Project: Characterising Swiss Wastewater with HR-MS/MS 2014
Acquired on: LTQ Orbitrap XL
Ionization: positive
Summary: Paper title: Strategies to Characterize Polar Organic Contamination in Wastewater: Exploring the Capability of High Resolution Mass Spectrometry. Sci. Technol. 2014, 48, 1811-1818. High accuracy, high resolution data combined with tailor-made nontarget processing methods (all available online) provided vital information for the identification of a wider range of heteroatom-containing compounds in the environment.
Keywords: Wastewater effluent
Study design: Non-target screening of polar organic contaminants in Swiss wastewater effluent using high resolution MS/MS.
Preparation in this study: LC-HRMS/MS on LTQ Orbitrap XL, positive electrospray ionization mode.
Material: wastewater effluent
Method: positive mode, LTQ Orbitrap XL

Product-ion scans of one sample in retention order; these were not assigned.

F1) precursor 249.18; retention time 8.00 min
[
{106.962, 11}
{128.961, 10}
{161.186, 8}
{168.038, 15}
{174.016, 7}
{175.085, 15}
{179.161, 7}
{185.068, 19}
{189.205, 23}
{191.069, 13}
{193.124, 7}
{203.003, 52}
{206.929, 49}
{212.990, 7}
{217.112, 6}
{220.984, 46}
{231.041, 100}
{234.089, 17}
]

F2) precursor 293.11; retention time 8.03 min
[
{130.946, 4}
{132.941, 3}
{136.923, 10}
{140.862, 3}
{146.908, 3}
{164.981, 3}
{166.072, 6}
{197.004, 44}
{224.810, 18}
{228.921, 5}
{233.063, 7}
{247.064, 5}
{249.113, 3}
{250.943, 4}
{257.085, 5}
{264.999, 8}
{275.067, 100}
]

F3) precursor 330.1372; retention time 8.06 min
[
{203.142, 8}
{245.939, 8}
{251.021, 13}
{252.935, 7}
{257.097, 14}
{264.946, 9}
{267.069, 11}
{269.106, 9}
{271.113, 21}
{273.155, 25}
{277.175, 8}
{285.071, 21}
{287.061, 9}
{295.165, 15}
{303.105, 10}
{313.047, 100}
{314.221, 7}
{315.986, 6}
]

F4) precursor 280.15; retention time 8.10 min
[
{132.960, 9}
{160.988, 7}
{182.050, 4}
{194.079, 4}
{216.025, 13}
{218.011, 4}
{220.782, 8}
{224.241, 12}
{231.207, 4}
{234.000, 28}
{237.089, 5}
{238.198, 11}
{244.899, 18}
{248.061, 17}
{252.028, 21}
{262.125, 100}
{262.916, 15}
{265.078, 9}
]

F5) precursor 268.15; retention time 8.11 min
[
{214.077, 4}
{222.035, 6}
{226.069, 4}
{231.914, 6}
{233.073, 10}
{236.026, 9}
{239.932, 6}
{250.119, 100}
{250.948, 89}
]

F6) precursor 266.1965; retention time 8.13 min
[
{115.971, 4}
{214.181, 6}
{222.145, 6}
{223.922, 4}
{226.087, 5}
{232.065, 9}
{233.003, 12}
{236.064, 9}
{239.993, 4}
{249.984, 100}
{250.946, 92}
]

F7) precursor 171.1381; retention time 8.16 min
[
{88.016, 8}
{88.997, 21}
{89.949, 12}
{100.058, 12}
{111.865, 11}
{116.087, 5}
{125.915, 10}
{127.891, 16}
{136.005, 5}
{138.848, 6}
{143.917, 8}
{153.905, 100}
{155.046, 21}
]

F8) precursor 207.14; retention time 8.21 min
[
{88.990, 13}
{121.029, 10}
{128.984, 38}
{131.000, 7}
{132.985, 25}
{134.993, 7}
{136.957, 14}
{145.015, 14}
{147.051, 18}
{149.023, 27}
{150.980, 27}
{158.970, 26}
{160.906, 34}
{163.057, 10}
{165.001, 26}
{178.927, 68}
{188.931, 100}
{192.002, 12}
]

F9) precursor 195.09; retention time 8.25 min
[
{88.953, 15}
{107.066, 8}
{121.059, 4}
{132.973, 23}
{135.012, 20}
{136.007, 4}
{138.034, 100}
{139.062, 6}
{148.994, 24}
{150.004, 5}
{150.915, 7}
{153.068, 47}
{159.068, 5}
{162.907, 29}
{164.873, 5}
{166.899, 23}
{176.960, 70}
{179.945, 10}
]

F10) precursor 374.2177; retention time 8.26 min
[
{249.987, 8}
{279.086, 4}
{311.030, 7}
{313.283, 5}
{315.102, 4}
{326.971, 4}
{329.177, 12}
{339.097, 14}
{343.123, 7}
{347.068, 6}
{357.094, 100}
{358.117, 55}
{366.213, 4}
]

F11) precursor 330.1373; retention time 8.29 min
[
{146.851, 6}
{246.188, 6}
{255.007, 6}
{257.101, 10}
{269.087, 8}
{271.089, 18}
{272.946, 18}
{273.982, 6}
{285.232, 25}
{286.045, 19}
{286.779, 7}
{287.308, 6}
{288.957, 12}
{295.012, 28}
{299.059, 17}
{303.060, 29}
{313.062, 100}
{316.009, 8}
]

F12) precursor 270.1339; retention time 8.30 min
[
{132.877, 20}
{145.009, 5}
{146.936, 4}
{166.004, 10}
{185.182, 4}
{198.974, 10}
{200.968, 100}
{210.020, 6}
{212.207, 4}
{212.986, 4}
{226.053, 7}
{227.038, 66}
{229.136, 4}
{229.960, 4}
{240.091, 4}
{244.105, 8}
{254.004, 29}
{254.958, 6}
]
